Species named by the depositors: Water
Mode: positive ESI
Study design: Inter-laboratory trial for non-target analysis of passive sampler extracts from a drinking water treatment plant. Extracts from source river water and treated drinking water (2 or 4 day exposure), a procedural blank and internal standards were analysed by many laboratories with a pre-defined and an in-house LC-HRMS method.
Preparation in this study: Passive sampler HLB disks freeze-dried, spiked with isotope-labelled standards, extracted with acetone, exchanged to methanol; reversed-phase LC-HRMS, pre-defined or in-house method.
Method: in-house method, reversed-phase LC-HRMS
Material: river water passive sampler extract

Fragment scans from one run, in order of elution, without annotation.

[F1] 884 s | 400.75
strong (>30%): 127.049 205.132 372.185 372.195 376.226 376.237 376.242 377.231
medium (5-30%): 113.103 133.098 250.189 250.193 273.120 273.124 372.174 372.190 372.204 375.145 375.151 376.215 377.122 377.209 377.215 377.220 377.237 377.242 379.126 379.140 379.151 384.148 387.169 389.169 393.145 395.171 396.171 397.130

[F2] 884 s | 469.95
strong (>30%): 88.018 126.125 126.128 436.944 436.953 436.959 440.187 441.165 442.183 444.175 444.193 446.160 446.178 451.203 454.148 456.194 457.169 457.175 457.184 457.193 457.202 457.220 458.199 458.208 459.167 459.176 460.182 466.198
medium (5-30%): 435.115 435.170 442.227 443.167 453.206 456.185 460.170 468.200

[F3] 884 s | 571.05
strong (>30%): 523.252 523.271 523.284 555.203
medium (5-30%): 512.209 515.159 515.178 516.214 517.181 517.206 517.248 521.212 522.193 524.261 524.267 524.274 527.248 528.193 529.213 533.118 533.180 534.237 535.179 539.227 539.240 541.158 545.163 545.248 545.255 546.180 546.259 547.214 555.227 559.223 563.258 567.243

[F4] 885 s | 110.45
strong (>30%): 55.933 58.064 72.936 81.937
medium (5-30%): 51.022 53.038 55.052 55.054 56.941 57.934 59.073 59.927 59.930 60.986 62.929 65.038 67.054 67.934 70.064 71.927 71.930 77.037 79.053 79.939 80.045 80.051 91.052
weak (<5%): 53.938 56.945 67.056 79.943 99.948 103.050 103.054 105.068 105.072

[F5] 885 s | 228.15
strong (>30%): 55.016 55.054 56.048 67.054 77.037 79.054 91.054 93.069 103.052 105.064 105.067 108.080 109.063 115.053 117.069 119.084 121.059 121.064 124.071 124.076 128.059 129.065 129.068 131.083 133.064 133.098 135.078 141.071 142.076 143.080 145.064 145.098 157.099 164.037 197.103 197.107

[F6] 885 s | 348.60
strong (>30%): 105.068 109.064 120.077 123.077 137.061 147.079 161.092 166.084 173.091 175.075 183.118 185.099 187.110 189.085 189.089 195.078 199.108 205.087 213.126 215.107 227.109 331.166 332.158 333.131 333.136 335.117 337.122 338.141 339.151 340.150 342.141 342.170 344.154 345.171 345.186 346.160

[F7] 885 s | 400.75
strong (>30%): 127.049 205.128 205.132 372.187 372.193 376.223 376.234 379.142
medium (5-30%): 121.064 124.074 127.054 149.056 205.136 205.140 273.122 372.179 372.198 374.167 375.197 376.204 377.166 377.209 377.218 377.231 377.237 378.148 379.131 379.137 379.153 386.162 388.181 389.122 391.141 391.163 391.185 393.173

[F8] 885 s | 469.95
strong (>30%): 88.018 88.021 126.127 434.190 435.112 436.161 436.190 436.944 436.950 437.173 439.139 439.162 439.209 442.192 443.179 444.181 446.160 446.204 447.160 450.178 451.158 454.196 455.199 456.206 457.166 457.175 457.184 457.199 457.208 458.154 458.172 458.187 459.158 459.167 463.201 464.169

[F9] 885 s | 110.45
strong (>30%): 55.934 58.064 72.937 81.936
medium (5-30%): 51.022 53.038 53.937 55.053 56.941 57.933 59.072 59.928 60.984 62.928 65.038 67.053 70.063 71.927 77.035 77.037 79.054 80.047 80.051 91.052 91.055 105.069
weak (<5%): 51.025 60.986 61.926 67.050 67.934 70.066 78.034 79.940 81.069 105.065

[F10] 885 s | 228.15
strong (>30%): 55.053 56.048 77.036 77.038 79.053 91.052 93.065 93.069 105.068 107.047 107.085 108.078 110.057 115.053 117.067 119.082 121.061 121.064 124.073 124.076 128.061 129.067 129.071 131.081 131.084 142.073 143.084 147.078 159.078 164.037 164.040 181.074 197.099 197.105 197.109 197.114

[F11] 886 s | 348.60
strong (>30%): 105.069 107.047 109.064 119.082 119.085 121.064 124.073 135.079 147.112 159.078 166.084 166.088 171.115 173.093 175.073 175.077 175.110 185.089 185.093 185.097 187.112 189.087 203.068 227.065 227.101 331.120 333.167 333.172 333.182 342.170 345.134 345.168 345.178 345.186 345.194 346.165

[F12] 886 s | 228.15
strong (>30%): 55.017 55.053 56.049 67.053 77.037 79.053 81.067 91.052 93.066 93.070 105.068 107.049 108.078 108.081 109.061 110.057 115.051 117.066 117.070 119.084 121.062 124.074 128.059 129.067 131.083 141.071 143.084 145.098 145.101 157.101 164.037 181.074 181.077 186.055 197.105 197.109
